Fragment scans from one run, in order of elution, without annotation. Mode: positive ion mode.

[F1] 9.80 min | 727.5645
# over 40%
659.2841
# 10 to 40%
621.2489, 660.2864, 661.2953, 681.2675
# up to 10%
117.0517, 202.1338, 321.8880, 451.1061, 499.2205, 537.2263, 599.2715, 600.2631, 622.2495, 628.2717, 641.2792, 662.2964, 663.2578, 681.3414, 682.2659, 683.2702, 725.4718

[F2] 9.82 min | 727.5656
# over 40%
659.2826, 660.2847
# 10 to 40%
599.2632, 621.2377, 622.2460, 627.2595, 661.2863, 681.2617, 682.2681
# up to 10%
216.9247, 480.5550, 489.3409, 510.1491, 537.2215, 600.2666, 617.5850, 623.2533, 651.2503, 654.2653, 657.3752, 663.4819, 685.4524

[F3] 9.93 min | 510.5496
# over 40%
508.5810
# 10 to 40%
308.8838, 442.8711, 499.3666, 507.3029, 507.3535, 508.3393, 508.3778
# up to 10%
144.0726, 257.0965, 373.7148, 374.8831, 397.2211, 415.2397, 426.1409, 444.4988, 463.7195, 468.1823, 490.5261, 500.8663, 507.8655, 508.8687

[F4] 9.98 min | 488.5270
# over 40%
153.1637, 176.9332, 179.1050, 199.1178, 218.9312, 226.9518, 254.1410, 264.0668, 298.1754, 339.0580, 352.9224, 358.2620, 366.1275, 366.9046, 420.8707, 425.2049, 475.3570, 477.3243, 485.2953, 485.3340, 485.7980, 486.3007

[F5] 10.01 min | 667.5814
# over 40%
465.2256, 466.2318, 503.2462, 521.2923, 549.2837, 565.2769, 566.2858, 567.2930, 575.2656, 593.2782, 594.2814, 649.3038
# 10 to 40%
421.2392, 422.2509, 423.2498, 451.2213, 452.2282, 550.2864, 568.2982, 576.2645, 577.2764, 665.4276

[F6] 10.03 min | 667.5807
# over 40%
549.2861, 550.2880, 566.2875, 567.2913, 575.2665, 593.2781
# 10 to 40%
421.2379, 422.2456, 423.2501, 451.2148, 465.2281, 466.2328, 503.2462, 504.2478, 521.2896, 551.2669, 565.2813, 576.2719, 594.2814, 623.3218, 649.3029, 650.3052

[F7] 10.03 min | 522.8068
# over 40%
131.0829, 184.8907, 252.8758, 270.3172, 305.0803, 488.8343, 520.5753
# 10 to 40%
179.0998, 202.0998, 242.2451, 250.1504, 269.2986, 271.2746, 290.9627, 317.8982, 321.3383, 321.8629, 436.4766, 477.8334, 500.7465, 519.3689, 519.5571

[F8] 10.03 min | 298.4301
# over 40%
180.0731, 185.8952, 220.8730, 227.1090, 257.2420, 259.8543

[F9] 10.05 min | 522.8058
# over 40%
145.0633, 184.8847, 222.0754, 252.8771, 270.3164, 288.0849, 320.8638, 322.1559, 388.8457, 410.3404, 424.0614, 439.1124, 443.2921, 464.5132, 464.7234, 483.3651, 519.3284, 519.4509, 519.5552, 520.3928, 520.5837, 520.9667

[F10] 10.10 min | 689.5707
# over 40%
579.2946, 598.2524, 601.2769, 602.2828
# 10 to 40%
501.2259, 514.2325, 543.2710, 580.3014, 587.2621, 599.2554, 603.2838, 604.2899, 614.2502, 629.2717, 657.2680
# up to 10%
511.2152, 525.2248, 544.2698, 555.2369, 573.2471, 630.2803, 658.2662

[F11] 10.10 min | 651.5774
# over 40%
559.2692, 560.2717, 561.2817, 587.2640, 633.3073
# 10 to 40%
422.2465, 473.2229, 485.2401, 488.2400, 492.2159, 503.2455, 515.2399, 531.2563, 549.2887, 551.2672, 562.2743, 566.2859, 577.2717, 579.2895, 634.2979, 649.3859, 649.4859

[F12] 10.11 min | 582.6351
# over 40%
158.9643, 214.0134, 242.8499, 246.8541, 252.8839, 255.2786, 258.1129, 282.9980, 293.2692, 331.8464, 348.2846, 350.8629, 420.9862, 430.9112, 445.8773, 446.8814, 541.0757, 544.1888, 547.8947, 563.4675, 579.9244, 580.6147

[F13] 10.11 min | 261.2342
# over 40%
219.1021, 219.1468, 259.1561, 259.2760

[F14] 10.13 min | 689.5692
# over 40%
579.2959, 601.2762, 602.2793
# 10 to 40%
226.9565, 313.2680, 315.1621, 428.2559, 513.1949, 543.2628, 554.1021, 556.2471, 573.2443, 580.2955, 581.3004, 587.2665, 598.2562, 599.2471, 600.2606, 603.2885, 629.2722, 657.2637, 661.3177

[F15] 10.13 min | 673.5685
# over 40%
226.9525, 549.2806, 583.2718, 599.2576, 600.2689, 602.2753, 609.2509, 627.2580, 655.2967, 656.2840, 670.3242
# 10 to 40%
460.2733, 483.2100, 499.2139, 501.2060, 510.1958, 554.2191, 555.2258, 558.2340, 601.2755, 628.0553, 670.4734

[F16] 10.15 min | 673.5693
# over 40%
200.9533, 226.9486, 561.2989, 599.2632, 600.2667, 601.2734, 629.2661, 656.2929, 669.9653
# 10 to 40%
252.8806, 279.1880, 299.1968, 377.2767, 401.3136, 450.3000, 484.2192, 499.2058, 588.2563, 597.3669, 607.4489, 629.3777, 669.4612

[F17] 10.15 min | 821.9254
# over 40%
226.9504
# 10 to 40%
130.0849, 148.9381, 158.9605, 252.8870, 257.9306, 279.2146, 290.1560, 309.1400, 362.9356, 374.8918, 404.9173, 420.8391, 431.1476, 494.5616, 528.1042, 550.7582, 560.2836, 579.2441, 651.3111, 753.0812, 819.2601

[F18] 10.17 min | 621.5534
# over 40%
226.9545, 280.0664, 420.8880, 459.2123, 561.2830, 562.2901, 594.2640, 618.4203, 618.5874
# 10 to 40%
146.1151, 245.1624, 300.9899, 306.8839, 416.2024, 430.9244, 436.3277, 447.2058, 451.2251, 473.2822, 505.2151, 509.8094, 619.8987

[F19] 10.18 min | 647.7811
# over 40%
559.2704, 633.3076
# 10 to 40%
158.9636, 178.1241, 207.0964, 305.1434, 444.2273, 459.2168, 466.2308, 473.2268, 474.2459, 486.2004, 486.2442, 503.2420, 517.2678, 560.2660, 561.2765, 578.2833, 588.2724, 603.4469, 644.2981, 645.4245

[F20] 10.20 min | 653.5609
# over 40%
559.2737, 579.2588, 633.2991, 651.3139
# 10 to 40%
422.2413, 423.2382, 466.2318, 473.2355, 476.2596, 480.2565, 503.2392, 535.2686, 549.2823, 560.2776, 566.2952, 567.2888, 576.2604, 580.2612, 587.2686, 593.2726, 609.3056, 635.2923

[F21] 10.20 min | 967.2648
# over 40%
494.5641, 495.5686
# 10 to 40%
495.2966, 496.3037
# up to 10%
158.9654, 218.9194, 226.9532, 362.9208, 413.2754, 429.1983, 449.2183, 452.1500, 496.5724, 497.3043, 506.3453, 509.6912, 628.1035, 643.2862, 644.2897, 696.8962, 701.2736, 772.4674

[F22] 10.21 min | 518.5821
# over 40%
226.9472, 305.1297, 361.1934, 417.2562, 473.3123
# 10 to 40%
179.0277, 185.1334, 199.0082, 204.9184, 250.0683, 263.1555, 268.3326, 270.3214, 284.8445, 338.0656, 345.8443, 362.1984, 364.2070, 379.9161, 485.2867, 515.3770, 515.4532

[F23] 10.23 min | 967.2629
# over 40%
494.5668, 495.5673
# 10 to 40%
226.9527, 495.3069
# up to 10%
245.1091, 352.8891, 419.8633, 420.8833, 494.2002, 566.8940, 568.3611, 575.6568, 582.8741, 621.2311, 633.4918, 640.2410, 699.2314, 828.5860, 852.1845, 859.8928, 874.2482, 898.5016

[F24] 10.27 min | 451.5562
# over 40%
179.0255, 240.9187, 250.8846, 261.1523, 272.9392, 320.8575, 322.2384, 350.8105, 352.8073, 385.2494, 395.3619, 399.1002, 412.1890, 413.2726, 413.3452, 414.3411, 449.7553

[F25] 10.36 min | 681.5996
# over 40%
226.9471, 479.2442, 579.2921, 580.3056, 581.3040, 613.3399
# 10 to 40%
158.9629, 219.2643, 427.2306, 463.2187, 472.2258, 521.2953, 548.2291, 551.2643, 565.2756, 576.2581, 594.2767, 607.2974, 649.3292, 650.2947, 677.4651, 679.4494

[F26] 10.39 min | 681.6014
# over 40%
236.1559, 466.5297, 479.2396, 480.2437, 521.2938, 575.2662, 579.2878, 580.3054, 581.3090, 607.2921, 621.2614, 633.9531, 639.0739, 678.4572, 679.4758
# 10 to 40%
87.9686, 226.9504, 430.2097, 449.2590, 478.9306, 547.2420, 565.2796

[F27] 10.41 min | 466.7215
# over 40%
151.8124, 158.0838, 159.0159, 214.2431, 242.2856, 246.9664, 270.3154, 284.2979, 330.0216, 332.2086, 332.8233, 340.3531, 393.8579, 402.7975, 404.6767, 417.8803, 424.2050, 427.2860, 443.9712, 463.2833

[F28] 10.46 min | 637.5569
# over 40%
226.9507, 362.9246, 430.9135, 559.2759, 587.2701
# 10 to 40%
158.9631, 175.1124, 184.8950, 294.9399, 364.9384, 431.9155, 457.2866, 550.2985, 559.2066, 560.2601, 560.2941, 562.2820, 578.3691, 619.2892, 620.2894, 634.4308, 635.3251

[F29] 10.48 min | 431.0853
# over 40%
226.9503
# 10 to 40%
158.9641, 320.8592
# up to 10%
125.9291, 167.0392, 182.8964, 189.1547, 252.8760, 279.9102, 311.2922, 322.2137, 340.3574, 362.9235, 404.1932, 413.3660, 414.3820, 428.2317, 428.2977, 429.2453, 429.2792, 429.3209, 429.3520

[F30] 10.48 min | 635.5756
# over 40%
158.9652, 226.9512, 362.9247, 430.9146, 561.2855, 562.2870, 563.2999
# 10 to 40%
294.9347, 363.9275, 459.2190, 461.2398, 507.3643, 519.2351, 533.2510, 549.2700, 551.2880, 554.7306, 559.2681, 560.2741, 579.3021, 633.4257, 633.4897

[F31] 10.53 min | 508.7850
# over 40%
177.0502, 177.1137, 182.9904, 264.1386, 324.8872, 372.9718, 374.8880, 378.9134, 413.2847, 425.2101, 439.1542, 441.8150, 465.3720, 465.5136, 472.2526, 493.5643, 506.3245, 506.5708
# 10 to 40%
284.3265, 318.7936, 371.1646, 507.1204

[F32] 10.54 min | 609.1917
# over 40%
149.1300, 151.1440, 197.9911, 200.9540, 243.1818, 284.2915, 304.8933, 308.1507, 355.2523, 378.9057, 393.9136, 403.2533, 405.9430, 408.9193, 456.8433, 522.8131, 526.2859, 541.8378, 577.2794, 587.0381, 606.6432, 607.4583

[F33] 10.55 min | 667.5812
# over 40%
593.2773
# 10 to 40%
465.2300, 480.2528, 503.2436, 504.2484, 549.2874, 550.2878, 594.2786, 595.2835, 607.2930, 608.2961, 635.2880
# up to 10%
226.9501, 362.9212, 466.2304, 479.2449, 481.2545, 565.2816, 575.2659, 576.2734, 580.3041, 636.2873

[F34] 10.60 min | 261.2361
# over 40%
128.9610, 135.0558, 158.0107, 158.1983, 173.1078, 180.9544, 200.8733, 203.0394, 205.0462, 217.0827, 218.9307, 219.0957, 241.1894, 247.8794, 258.1147, 258.2768, 259.0284, 259.0715, 259.1181, 259.1585, 259.2769

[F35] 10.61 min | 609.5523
# over 40%
158.9717, 170.8662, 184.8913, 214.1554, 226.9560, 243.1682, 244.1808, 252.8763, 301.2130, 336.9353, 353.0861, 360.2677, 404.9113, 444.8630, 470.3841, 478.2310, 490.2343, 549.2435, 577.2921, 577.4276, 606.4933, 607.4216

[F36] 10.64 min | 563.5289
# over 40%
294.9385, 362.9269, 430.9118, 435.2522, 447.2123, 461.2306, 490.2644, 535.2957, 536.3052, 561.3926
# 10 to 40%
158.9632, 226.9496, 227.9550, 433.1991, 434.2440, 447.2783, 448.2507, 462.2404, 498.9048, 517.2604, 536.2700, 538.2776

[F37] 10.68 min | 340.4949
# over 40%
135.0023, 142.1200, 177.1627, 212.2078, 255.1304, 271.0830, 303.1527, 304.3075, 322.3253, 338.3363

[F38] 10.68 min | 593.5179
# over 40%
184.8866, 503.2432
# 10 to 40%
165.0481, 226.9551, 267.0227, 365.1249, 389.8533, 406.2230, 417.2310, 422.2380, 447.2573, 475.1941, 492.2009, 492.7342, 504.2479, 505.2365, 532.3707, 534.2640, 537.2486, 549.2280, 549.2957, 590.3640

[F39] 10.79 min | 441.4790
# over 40%
438.5031, 439.5077
# 10 to 40%
142.9365, 170.9377, 223.0289, 271.1440, 275.1033, 299.9481, 306.2252, 306.8949, 307.8919, 308.8870, 371.1570, 373.1808, 376.3604, 381.2001, 383.2242, 413.1946, 438.2511, 438.2823, 439.1487, 439.2592

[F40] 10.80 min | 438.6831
# over 40%
155.0692, 253.8879, 305.9049, 371.1584, 418.8198
# 10 to 40%
228.0613, 230.0127, 231.1760, 304.9903, 360.0421, 372.1606

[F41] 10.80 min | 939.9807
# over 40%
522.5932, 523.5969
# 10 to 40%
108.8838, 110.9365, 158.9639, 198.9530, 219.1706, 226.9486, 362.9270, 430.9178, 441.2909, 446.8596, 498.9054, 508.7165, 566.8333, 566.8872, 569.2092, 589.7821, 609.8550, 634.8718, 667.4852, 841.3013

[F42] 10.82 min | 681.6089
# over 40%
593.2753
# 10 to 40%
465.2289, 480.2516, 503.2445, 504.2466, 549.2839, 550.2894, 565.2719, 575.2589, 576.2652, 594.2791, 608.2966, 649.3013
# up to 10%
421.2368, 446.3510, 466.2303, 479.2380, 481.2578, 595.2868, 607.2963, 613.3343, 650.3101

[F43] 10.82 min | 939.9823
# over 40%
226.9512, 522.5988, 523.5978
# 10 to 40%
158.9620, 216.9200, 218.9145, 236.1340, 243.9242, 257.0973, 265.9626, 388.8465, 419.2722, 487.3098, 494.5890, 498.9014, 566.8147, 566.8919, 568.2131, 634.8791, 662.4025, 771.3992, 825.7849

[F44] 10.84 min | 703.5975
# over 40%
226.9514, 430.9118
# 10 to 40%
158.9619, 362.9261, 431.9171, 498.9013, 543.2769, 566.8892, 634.8843, 701.3928
# up to 10%
355.2590, 360.3932, 498.1573, 534.2059, 580.3002, 591.3340, 597.0528, 601.2759, 638.9254, 639.4788, 699.4814, 701.5670

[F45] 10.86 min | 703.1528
# over 40%
158.9629, 226.9501, 430.9114
# 10 to 40%
46.9255, 227.9561, 294.9367, 362.9278, 363.9351, 394.7068, 431.9154, 498.9004, 566.8917, 576.2905, 587.2574, 603.2048, 633.5121, 639.5143, 685.4747, 699.4979, 700.4030, 701.3856, 701.4499

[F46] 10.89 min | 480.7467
# over 40%
441.2968, 442.2961
# 10 to 40%
105.0723, 159.9716, 206.0433, 251.2034, 256.2621, 257.2537, 276.9383, 315.1409, 327.0425, 435.1763, 436.2603, 450.2440, 450.4932, 450.8945, 465.2335, 477.3156, 478.3160

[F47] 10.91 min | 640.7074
# over 40%
226.9475, 634.2575, 637.3131, 637.9559, 638.4765, 638.5545, 638.9800
# 10 to 40%
158.9892, 214.1536, 255.2249, 298.2622, 358.3305, 438.4996, 441.2952, 456.8510, 473.1906, 506.8474, 507.1386, 559.2852, 606.4104, 607.2787, 638.1473

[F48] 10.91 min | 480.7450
# over 40%
144.9301, 228.2369, 241.9952, 256.2614, 256.3037, 285.2991, 298.3069, 345.1240, 364.8652, 432.9586, 441.2974, 442.2897, 443.3045, 445.7883, 478.2303, 479.2424

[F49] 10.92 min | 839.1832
# over 40%
226.9500
# 10 to 40%
126.8448, 158.9653, 362.9306, 430.9150, 469.9540, 500.9023, 566.8911, 702.8755, 770.8394, 836.5822
# up to 10%
91.0741, 227.9624, 238.9711, 265.9693, 374.0598, 407.9295, 496.9154, 567.8152, 568.8398, 672.5235, 714.8285

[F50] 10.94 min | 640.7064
# over 40%
69.8894, 200.9608, 226.9477, 242.9219, 249.1518, 291.1234, 314.1885, 336.9227, 343.2122, 359.7524, 366.1439, 369.1963, 371.1604, 374.8963, 503.0339, 597.2833, 606.3776, 637.4113, 637.9609, 638.4682, 638.6041, 638.9654

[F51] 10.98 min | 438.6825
# over 40%
124.1567, 158.9620, 161.0082, 186.8874, 193.8506, 226.9546, 293.7916, 350.0067, 354.2523, 369.0858, 371.1630, 374.2686, 378.6700, 396.9689, 402.2634, 436.4861

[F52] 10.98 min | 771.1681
# over 40%
226.9531, 498.9009
# 10 to 40%
158.9675, 195.0017, 285.1217, 294.9387, 362.9326, 430.9144, 499.9820, 527.2586, 566.8969, 634.8790, 702.8584, 769.4726, 769.5449
# up to 10%
227.9489, 235.1359, 291.1499, 502.8203, 727.8913, 767.4860, 767.5928

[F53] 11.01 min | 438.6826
# over 40%
149.0240, 183.0747, 190.9026, 214.2466, 215.1100, 215.2653, 240.2711, 242.2817, 253.8726, 254.8786, 286.3099, 287.7413, 301.0110, 308.3221, 332.2962, 351.0307, 357.1715, 371.1603, 372.9717, 401.2576, 410.4132, 425.0334

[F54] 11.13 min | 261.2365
# over 40%
111.0394, 126.9659, 159.1172, 178.9863, 193.0143, 193.1471, 219.0855, 246.8326, 259.0256, 259.1119, 259.2044, 259.2910

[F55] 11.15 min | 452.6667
# over 40%
95.0843, 109.0999, 156.1715, 158.8612, 174.1082, 175.0152, 190.8117, 190.9821, 226.9527, 227.2478, 228.2285, 256.2621, 261.1236, 276.9516, 285.3460, 327.1973, 383.2869, 412.9968, 413.2758, 450.2521

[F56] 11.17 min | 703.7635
# over 40%
226.9512, 430.9129, 615.3856, 685.4669, 686.4731
# 10 to 40%
158.9631, 277.1399, 362.9271, 463.2649, 494.5644, 498.9008, 566.8873, 567.8888, 616.3846, 633.4513, 634.8792, 663.4545, 669.9640, 687.4707, 700.4793, 701.3940, 701.4796

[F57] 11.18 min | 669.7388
# over 40%
158.9632, 226.9529, 362.9280, 498.8949, 593.2782, 667.3099
# 10 to 40%
102.1035, 122.0920, 184.8884, 200.9512, 227.9566, 313.3036, 329.2309, 358.3156, 430.9178, 463.8788, 480.2421, 595.2792, 603.4896, 634.8716, 667.4014, 667.4927

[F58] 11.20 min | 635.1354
# over 40%
226.9512, 362.9251
# 10 to 40%
84.0137, 90.9756, 142.0629, 158.9605, 222.1153, 294.9340, 430.9147, 448.8910, 461.4029, 599.9078, 602.3716, 631.4908, 632.4651, 633.4466, 633.5065
# up to 10%
191.0679, 301.2118, 370.2679, 431.9258, 570.3322

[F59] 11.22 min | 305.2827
# over 40%
85.9969, 197.8102, 260.9024, 277.7841, 286.1742, 291.1405, 303.1355

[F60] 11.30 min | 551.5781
# over 40%
497.2760, 498.2857, 508.5442, 509.5511
# 10 to 40%
158.9653, 281.9368, 298.3401, 363.1633, 441.2134, 499.2863, 543.3841, 548.3308, 548.3819, 549.5148
# up to 10%
256.2674, 270.3246, 326.7250, 364.2107, 482.2524, 485.3654, 538.3076, 549.4589

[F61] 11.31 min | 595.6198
# over 40%
497.2778
# 10 to 40%
226.9526, 441.2157, 498.2843, 553.3441
# up to 10%
158.9666, 173.0767, 184.8958, 208.1009, 229.1585, 243.1220, 252.8766, 282.3111, 294.9435, 320.8687, 362.9259, 442.2208, 483.1804, 524.8342, 526.3890, 530.5151, 543.3563

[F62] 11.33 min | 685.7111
# over 40%
226.9505, 299.1992, 683.4368
# 10 to 40%
105.0694, 158.9598, 201.1760, 221.0448, 236.1274, 265.9785, 267.0992, 338.1833, 343.2595, 393.2619, 401.3155, 414.2193, 441.2682, 477.9774, 565.2869, 620.6267, 629.4421, 683.5872, 685.7161

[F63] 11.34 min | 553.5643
# over 40%
497.2814
# 10 to 40%
498.2822, 499.2837, 508.5454, 509.5516, 550.6326, 551.3563
# up to 10%
147.9903, 175.1492, 216.9228, 270.2506, 276.1577, 294.9314, 352.8958, 380.2553, 441.2182, 442.2223, 509.5002, 512.5366, 551.1326, 551.6368, 551.8403

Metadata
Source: Cyanobacteria
Mass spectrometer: maXis
Preparation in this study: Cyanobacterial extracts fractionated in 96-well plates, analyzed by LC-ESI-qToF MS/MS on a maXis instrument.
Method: LC-ESI-qToF MS/MS, maXis
Data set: Cyanobacteria
Repository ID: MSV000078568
